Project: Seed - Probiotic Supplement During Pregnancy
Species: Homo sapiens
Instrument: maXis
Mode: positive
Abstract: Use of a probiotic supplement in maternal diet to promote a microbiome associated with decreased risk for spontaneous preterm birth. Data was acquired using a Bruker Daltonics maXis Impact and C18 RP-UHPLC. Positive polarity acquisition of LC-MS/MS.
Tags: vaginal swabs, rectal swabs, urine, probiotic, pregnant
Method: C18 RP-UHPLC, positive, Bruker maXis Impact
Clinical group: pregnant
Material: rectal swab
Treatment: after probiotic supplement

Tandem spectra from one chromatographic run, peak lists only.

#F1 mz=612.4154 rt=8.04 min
	269.138 <1>
	315.096 <1>
	317.170 <1>
	389.174 <1>
	609.344 <3>
	609.411 <1>
	610.349 <2>
	610.409 <1>
	612.416 <100>

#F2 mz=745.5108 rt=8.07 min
	743.421 <1>
	743.483 <1>
	743.528 <1>
	743.919 <1>
	745.510 <100>

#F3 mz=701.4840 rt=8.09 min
	701.280 <1>
	701.484 <100>

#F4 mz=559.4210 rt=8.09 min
	207.136 <2>
	261.149 <1>
	417.253 <1>
	519.305 <1>
	520.320 <1>
	521.318 <1>
	526.453 <1>
	557.407 <2>
	559.422 <100>

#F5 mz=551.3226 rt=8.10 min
	133.087 <6>
	337.111 <5>
	355.070 <7>
	449.255 <15>
	451.271 <7>
	477.249 <8>
	495.256 <6>
	519.318 <7>
	533.429 <5>
	548.433 <5>
	549.299 <6>
	549.353 <6>
	549.423 <6>
	551.323 <100>

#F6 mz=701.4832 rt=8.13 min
	171.104 <4>
	184.071 <3>
	670.367 <5>
	698.785 <4>
	699.386 <4>
	699.466 <8>
	699.883 <8>
	701.486 <100>

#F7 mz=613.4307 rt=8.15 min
	317.173 <1>
	610.341 <1>
	611.408 <18>
	611.909 <14>
	613.431 <100>

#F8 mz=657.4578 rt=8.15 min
	261.108 <4>
	337.103 <4>
	611.411 <4>
	653.859 <5>
	654.393 <7>
	654.437 <7>
	655.370 <4>
	655.418 <8>
	655.458 <10>
	655.864 <5>
	657.462 <100>

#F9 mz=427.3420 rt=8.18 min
	123.117 <6>
	137.131 <5>
	147.119 <6>
	157.104 <9>
	159.119 <8>
	165.094 <6>
	183.113 <7>
	227.178 <6>
	393.361 <10>
	425.349 <8>
	427.340 <100>

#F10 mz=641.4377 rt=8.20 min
	117.091 <1>
	325.201 <1>
	326.204 <1>
	337.108 <1>
	638.363 <1>
	639.381 <1>
	641.436 <100>

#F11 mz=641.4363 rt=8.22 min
	641.436 <100>

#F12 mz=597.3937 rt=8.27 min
	261.130 <3>
	493.249 <2>
	574.395 <5>
	574.896 <5>
	575.398 <3>
	594.375 <2>
	594.837 <2>
	595.408 <4>
	595.459 <4>
	597.391 <100>

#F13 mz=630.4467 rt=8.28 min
	117.091 <100>
	157.105 <31>
	175.133 <63>
	233.175 <34>
	255.157 <18>
	313.200 <39>
	331.211 <53>
	371.243 <26>
	389.252 <81>
	447.297 <93>
	448.296 <24>
	505.334 <66>
	506.339 <19>
	561.364 <19>
	563.380 <60>
	564.375 <15>
	621.423 <49>
	622.425 <22>

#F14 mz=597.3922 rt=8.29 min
	498.389 <2>
	574.391 <9>
	575.384 <3>
	595.309 <2>
	595.357 <4>
	595.577 <2>
	597.390 <100>

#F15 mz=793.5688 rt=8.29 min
	184.076 <10>
	365.138 <7>
	449.333 <6>
	605.545 <5>
	790.559 <14>
	791.536 <13>
	793.565 <100>

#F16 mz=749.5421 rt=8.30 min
	184.074 <2>
	337.108 <2>
	365.140 <2>
	746.496 <3>
	747.513 <4>
	749.542 <100>

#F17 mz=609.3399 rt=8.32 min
	295.224 <6>
	493.326 <6>
	497.199 <8>
	507.265 <6>
	553.264 <10>
	554.268 <5>
	606.408 <10>
	606.709 <9>
	607.047 <8>
	607.329 <25>
	607.406 <16>
	607.461 <13>
	609.336 <100>

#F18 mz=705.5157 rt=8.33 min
	140.076 <1>
	176.090 <1>
	337.108 <1>
	365.138 <5>
	542.440 <6>
	543.442 <1>
	634.468 <1>
	702.474 <1>
	703.487 <3>
	705.516 <100>

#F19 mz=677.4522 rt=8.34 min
	337.106 <40>
	338.110 <6>
	365.138 <82>
	366.140 <19>
	641.437 <9>
	641.949 <6>
	674.493 <10>
	674.937 <10>
	675.360 <5>
	675.408 <7>
	675.457 <17>
	675.502 <24>
	677.449 <100>

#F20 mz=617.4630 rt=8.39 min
	269.937 <3>
	287.951 <2>
	291.942 <3>
	311.946 <2>
	331.958 <3>
	351.960 <2>
	393.974 <7>
	395.968 <2>
	413.976 <3>
	415.976 <4>
	455.988 <8>
	457.984 <2>
	475.999 <6>
	477.991 <14>
	540.008 <37>
	558.020 <10>
	615.447 <3>
	617.462 <100>

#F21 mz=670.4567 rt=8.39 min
	365.140 <1>
	667.389 <2>
	667.515 <3>
	667.887 <1>
	667.954 <1>
	668.381 <1>
	668.522 <1>
	670.459 <100>

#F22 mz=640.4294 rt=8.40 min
	317.170 <3>
	325.200 <4>
	326.201 <2>
	337.103 <3>
	554.392 <1>
	590.376 <2>
	590.888 <3>
	637.415 <4>
	637.734 <2>
	638.073 <3>
	638.367 <3>
	640.430 <100>

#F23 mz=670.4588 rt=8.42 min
	117.095 <1>
	640.924 <1>
	667.098 <1>
	667.382 <1>
	667.465 <1>
	667.517 <1>
	667.759 <1>
	667.893 <1>
	668.395 <1>
	670.458 <100>

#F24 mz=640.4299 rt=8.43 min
	305.162 <4>
	317.174 <7>
	325.203 <15>
	337.107 <9>
	590.388 <7>
	637.355 <5>
	637.396 <4>
	637.446 <10>
	637.729 <9>
	638.058 <6>
	638.432 <9>
	640.430 <100>

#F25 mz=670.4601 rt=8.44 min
	667.517 <1>
	670.460 <100>

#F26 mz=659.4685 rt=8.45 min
	117.092 <100>
	157.124 <19>
	175.134 <57>
	233.174 <25>
	313.202 <24>
	331.211 <32>
	371.247 <15>
	389.256 <47>
	390.257 <14>
	429.285 <14>
	447.296 <53>
	503.321 <13>
	505.338 <51>
	561.369 <16>
	563.383 <53>
	621.421 <38>
	657.491 <25>
	659.476 <17>

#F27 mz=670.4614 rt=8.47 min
	670.461 <100>
	670.851 <1>

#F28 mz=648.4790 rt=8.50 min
	87.045 <39>
	99.080 <15>
	100.083 <6>
	108.086 <24>
	115.077 <29>
	117.092 <53>
	118.096 <6>
	137.107 <15>
	157.125 <27>
	159.138 <9>
	175.134 <49>
	233.177 <6>
	278.994 <18>
	337.108 <100>
	338.110 <9>
	349.275 <6>
	645.384 <5>
	645.475 <10>

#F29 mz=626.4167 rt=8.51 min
	456.992 <2>
	478.994 <3>
	541.011 <11>
	542.016 <3>
	559.023 <4>
	603.413 <4>
	603.920 <4>
	622.034 <3>
	623.037 <100>
	624.038 <27>
	626.416 <47>

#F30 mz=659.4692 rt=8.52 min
	117.092 <85>
	157.103 <22>
	175.134 <64>
	233.175 <33>
	255.159 <20>
	313.201 <44>
	331.210 <40>
	371.248 <21>
	389.253 <78>
	447.295 <100>
	448.301 <22>
	505.339 <57>
	506.345 <25>
	561.366 <21>
	563.383 <64>
	621.422 <44>
	622.426 <25>
	657.490 <23>

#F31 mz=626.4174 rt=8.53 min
	393.968 <2>
	394.977 <3>
	476.998 <3>
	478.003 <2>
	478.997 <3>
	540.013 <2>
	541.013 <12>
	542.016 <3>
	559.026 <5>
	603.413 <3>
	603.915 <2>
	622.033 <3>
	623.037 <100>
	623.384 <5>
	624.037 <25>
	626.415 <32>

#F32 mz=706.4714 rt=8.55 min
	229.040 <4>
	365.138 <20>
	366.149 <7>
	652.081 <4>
	661.463 <7>
	670.463 <20>
	670.964 <8>
	671.456 <4>
	682.100 <6>
	702.965 <5>
	703.383 <7>
	703.458 <6>
	703.501 <11>
	703.551 <8>
	703.778 <4>
	704.393 <7>
	704.537 <6>
	706.470 <100>

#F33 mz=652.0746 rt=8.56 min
	79.066 <3>
	99.081 <4>
	108.088 <4>
	117.094 <4>
	157.121 <4>
	175.133 <6>
	309.169 <4>
	337.107 <100>
	338.106 <16>
	485.369 <3>
	604.411 <3>
	648.433 <13>
	648.932 <33>
	649.437 <28>
	649.503 <4>
	649.933 <10>
	650.423 <3>
	652.071 <52>

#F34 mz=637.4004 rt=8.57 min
	283.265 <7>
	325.200 <11>
	337.106 <11>
	338.110 <5>
	633.410 <7>
	633.928 <65>
	634.430 <34>
	634.925 <19>
	635.419 <10>
	637.398 <100>

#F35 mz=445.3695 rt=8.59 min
	95.084 <5>
	105.071 <4>
	119.084 <5>
	133.101 <4>
	135.115 <5>
	149.135 <4>
	161.131 <4>
	163.119 <4>
	163.150 <5>
	192.185 <4>
	235.173 <5>
	287.240 <8>
	288.237 <4>
	382.358 <3>
	424.369 <4>
	442.378 <100>
	443.339 <13>
	443.380 <28>

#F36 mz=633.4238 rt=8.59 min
	595.334 <2>
	608.381 <6>
	631.438 <5>
	631.921 <4>
	633.420 <100>

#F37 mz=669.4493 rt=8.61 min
	365.137 <2>
	387.251 <4>
	389.246 <2>
	653.076 <1>
	666.455 <1>
	666.511 <2>
	666.743 <7>
	666.927 <1>
	667.086 <9>
	667.333 <1>
	667.416 <4>
	667.514 <2>
	669.448 <100>

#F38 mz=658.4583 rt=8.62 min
	115.076 <34>
	184.070 <6>
	305.155 <5>
	311.183 <8>
	387.247 <13>
	388.239 <7>
	389.252 <8>
	445.278 <13>
	503.322 <10>
	563.386 <8>
	619.406 <9>
	632.431 <6>
	637.397 <10>
	638.066 <6>
	655.432 <100>
	655.934 <71>
	656.437 <43>
	656.932 <17>

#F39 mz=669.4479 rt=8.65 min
	171.101 <8>
	227.130 <7>
	289.123 <5>
	311.293 <6>
	365.140 <6>
	483.366 <5>
	666.391 <5>
	666.458 <8>
	666.746 <13>
	667.069 <5>
	667.443 <16>
	667.516 <11>
	667.895 <4>
	669.449 <100>

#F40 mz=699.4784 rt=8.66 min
	699.478 <100>

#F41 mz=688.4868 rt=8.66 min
	117.091 <100>
	157.101 <26>
	175.133 <80>
	186.124 <23>
	233.174 <46>
	313.198 <37>
	331.210 <31>
	371.242 <28>
	389.252 <80>
	390.255 <23>
	447.293 <84>
	505.337 <87>
	506.339 <28>
	563.378 <58>
	564.381 <23>
	621.420 <49>
	679.461 <53>
	680.459 <23>

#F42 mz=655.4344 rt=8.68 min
	305.160 <1>
	329.247 <1>
	337.105 <4>
	338.110 <4>
	339.115 <1>
	603.394 <2>
	632.427 <6>
	632.927 <3>
	633.441 <2>
	651.923 <1>
	652.412 <4>
	653.461 <2>
	655.434 <100>

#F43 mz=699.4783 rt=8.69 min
	699.478 <100>

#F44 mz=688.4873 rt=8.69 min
	99.081 <21>
	117.091 <100>
	157.103 <29>
	157.122 <22>
	175.134 <74>
	186.124 <19>
	233.175 <33>
	313.199 <32>
	331.211 <38>
	371.243 <18>
	389.253 <85>
	447.293 <77>
	448.295 <19>
	505.334 <71>
	563.380 <48>
	621.421 <48>
	622.423 <23>
	679.463 <40>

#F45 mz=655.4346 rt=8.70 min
	337.102 <3>
	338.107 <3>
	339.102 <1>
	343.222 <1>
	620.915 <1>
	621.426 <1>
	632.429 <6>
	632.928 <4>
	633.438 <2>
	652.401 <1>
	653.450 <2>
	653.919 <1>
	655.433 <100>

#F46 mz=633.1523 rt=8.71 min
	87.045 <1>
	223.067 <2>
	225.056 <1>
	268.999 <2>
	281.052 <2>
	285.011 <1>
	333.207 <1>
	355.073 <3>
	356.073 <2>
	357.069 <3>
	373.101 <2>
	598.398 <1>
	629.907 <1>
	630.473 <1>
	630.892 <1>
	631.345 <1>
	631.458 <2>
	633.151 <100>

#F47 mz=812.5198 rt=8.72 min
	184.885 <1>
	725.485 <1>
	725.952 <1>
	810.048 <1>
	810.536 <1>
	812.519 <100>

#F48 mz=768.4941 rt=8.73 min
	284.814 <2>
	337.107 <2>
	669.447 <1>
	699.481 <2>
	765.486 <2>
	765.527 <2>
	765.576 <1>
	768.495 <100>

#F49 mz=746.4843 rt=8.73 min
	175.103 <2>
	184.076 <5>
	185.080 <2>
	261.240 <2>
	743.492 <2>
	743.973 <2>
	744.498 <2>
	746.481 <100>

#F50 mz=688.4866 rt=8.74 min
	115.075 <28>
	117.091 <96>
	157.104 <22>
	157.123 <25>
	175.133 <66>
	186.124 <20>
	233.174 <26>
	313.199 <40>
	331.212 <38>
	389.252 <100>
	390.255 <25>
	447.294 <100>
	448.296 <28>
	505.336 <78>
	563.377 <52>
	621.422 <55>
	679.464 <52>
	680.468 <20>

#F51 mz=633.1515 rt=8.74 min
	89.058 <2>
	224.065 <2>
	287.014 <2>
	287.135 <2>
	333.201 <3>
	355.072 <3>
	357.071 <4>
	582.082 <4>
	630.423 <6>
	631.083 <2>
	631.424 <7>
	633.154 <100>

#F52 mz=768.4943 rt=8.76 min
	133.086 <2>
	337.104 <2>
	455.355 <1>
	599.422 <1>
	700.497 <1>
	765.418 <1>
	765.478 <2>
	765.532 <2>
	766.131 <1>
	766.987 <1>
	768.494 <100>

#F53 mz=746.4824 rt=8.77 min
	102.066 <1>
	177.111 <1>
	184.074 <5>
	291.237 <1>
	702.954 <1>
	743.461 <1>
	743.523 <2>
	743.988 <1>
	746.480 <100>

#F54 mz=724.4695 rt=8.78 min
	99.081 <1>
	121.065 <1>
	133.086 <2>
	175.132 <1>
	337.108 <1>
	593.334 <2>
	599.428 <2>
	600.433 <2>
	621.323 <3>
	622.332 <1>
	637.424 <1>
	673.386 <1>
	699.488 <2>
	721.442 <1>
	721.487 <1>
	722.367 <1>
	724.467 <100>

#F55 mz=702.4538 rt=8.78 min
	698.972 <19>
	699.477 <100>
	699.980 <85>
	700.481 <34>
	702.454 <20>

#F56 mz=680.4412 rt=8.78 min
	87.044 <5>
	99.080 <5>
	101.098 <3>
	108.086 <8>
	115.074 <4>
	117.091 <7>
	137.109 <3>
	321.063 <4>
	337.104 <21>
	338.112 <4>
	365.136 <38>
	366.140 <8>
	538.518 <5>
	603.413 <3>
	677.447 <70>
	677.948 <45>
	678.450 <29>
	680.441 <100>

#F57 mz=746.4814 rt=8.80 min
	121.068 <1>
	133.087 <1>
	177.113 <1>
	184.073 <1>
	703.445 <1>
	743.500 <2>
	744.008 <1>
	744.507 <2>
	746.481 <100>

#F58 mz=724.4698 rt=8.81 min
	89.060 <1>
	115.076 <1>
	131.069 <1>
	133.087 <1>
	291.229 <1>
	389.127 <1>
	593.332 <1>
	594.336 <1>
	599.432 <4>
	621.329 <2>
	622.332 <1>
	667.330 <1>
	668.377 <1>
	680.442 <1>
	721.493 <2>
	721.772 <1>
	722.481 <1>
	724.467 <100>

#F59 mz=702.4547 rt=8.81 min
	698.469 <3>
	698.972 <37>
	699.476 <100>
	699.980 <69>
	700.480 <26>
	702.454 <83>

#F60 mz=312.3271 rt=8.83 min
	105.035 <4>
	149.060 <9>
	312.328 <100>

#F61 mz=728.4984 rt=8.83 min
	337.108 <1>
	599.434 <1>
	702.441 <1>
	703.458 <1>
	724.465 <2>
	724.970 <29>
	725.469 <17>
	725.976 <5>
	726.479 <2>
	728.499 <100>

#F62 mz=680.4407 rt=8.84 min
	87.045 <1>
	102.068 <1>
	133.084 <2>
	155.100 <1>
	175.132 <1>
	337.106 <8>
	338.111 <2>
	365.137 <13>
	366.142 <3>
	538.518 <5>
	539.532 <2>
	540.531 <2>
	661.449 <4>
	677.385 <1>
	677.446 <11>
	677.948 <9>
	678.463 <4>
	680.440 <100>

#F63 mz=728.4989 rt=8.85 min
	702.955 <1>
	724.468 <1>
	724.970 <11>
	725.471 <8>
	725.967 <3>
	726.474 <1>
	728.498 <100>

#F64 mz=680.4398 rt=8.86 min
	89.060 <1>
	175.139 <1>
	284.815 <1>
	288.153 <1>
	337.103 <5>
	338.109 <3>
	365.137 <13>
	366.141 <3>
	441.244 <1>
	538.519 <5>
	539.526 <2>
	661.457 <4>
	661.953 <2>
	662.449 <2>
	677.455 <4>
	677.951 <2>
	678.458 <2>
	680.441 <100>

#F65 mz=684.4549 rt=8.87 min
	87.045 <1>
	133.085 <1>
	287.154 <1>
	295.008 <2>
	313.017 <1>
	563.383 <1>
	632.443 <1>
	661.450 <6>
	661.959 <3>
	662.452 <1>
	662.963 <1>
	680.437 <2>
	680.867 <1>
	680.944 <26>
	681.445 <21>
	681.945 <8>
	682.450 <2>
	684.454 <100>

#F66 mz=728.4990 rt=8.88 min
	724.969 <2>
	725.469 <2>
	725.973 <1>
	728.499 <100>

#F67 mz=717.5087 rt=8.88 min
	117.091 <77>
	157.103 <31>
	157.121 <24>
	175.133 <68>
	186.124 <23>
	233.174 <40>
	313.198 <39>
	331.210 <26>
	371.242 <21>
	389.253 <100>
	447.294 <97>
	505.334 <88>
	506.339 <21>
	563.379 <69>
	621.421 <58>
	622.422 <22>
	679.462 <50>
	680.455 <23>

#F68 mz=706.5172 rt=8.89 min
	87.045 <13>
	99.081 <17>
	108.086 <36>
	115.077 <27>
	117.091 <65>
	118.094 <13>
	137.106 <12>
	157.122 <34>
	166.128 <12>
	175.134 <59>
	233.176 <18>
	309.227 <9>
	365.137 <13>
	702.959 <100>
	703.456 <75>
	703.528 <9>
	703.956 <19>
	704.459 <11>

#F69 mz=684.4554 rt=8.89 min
	163.081 <1>
	223.029 <1>
	365.141 <1>
	632.423 <1>
	643.401 <1>
	658.430 <1>
	658.921 <1>
	661.457 <7>
	661.948 <5>
	662.459 <2>
	680.447 <1>
	680.831 <1>
	680.940 <27>
	681.443 <21>
	681.504 <2>
	681.944 <5>
	682.448 <2>
	684.455 <100>

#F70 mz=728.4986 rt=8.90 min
	727.490 <1>
	727.991 <1>
	728.499 <100>

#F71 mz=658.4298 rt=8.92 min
	87.044 <1>
	144.079 <1>
	177.111 <1>
	184.885 <1>
	261.113 <2>
	419.226 <2>
	592.500 <1>
	655.433 <2>
	655.929 <2>
	656.441 <3>
	658.427 <100>

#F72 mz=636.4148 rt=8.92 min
	133.084 <1>
	271.150 <2>
	325.197 <2>
	337.110 <2>
	338.108 <1>
	633.156 <3>
	633.425 <2>
	633.931 <1>
	634.155 <2>
	634.443 <1>
	636.413 <100>

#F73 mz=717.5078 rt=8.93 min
	117.091 <92>
	157.104 <33>
	175.133 <74>
	186.125 <29>
	233.175 <34>
	313.201 <34>
	331.210 <40>
	371.242 <22>
	389.251 <100>
	447.294 <97>
	448.297 <23>
	505.336 <79>
	506.340 <24>
	563.380 <63>
	621.421 <59>
	622.421 <27>
	679.462 <55>
	680.465 <22>

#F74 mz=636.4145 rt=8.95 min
	133.092 <1>
	325.200 <1>
	333.204 <1>
	413.270 <1>
	435.214 <1>
	467.383 <2>
	477.359 <2>
	573.353 <1>
	633.153 <3>
	633.436 <5>
	634.150 <5>
	634.440 <2>
	636.414 <100>
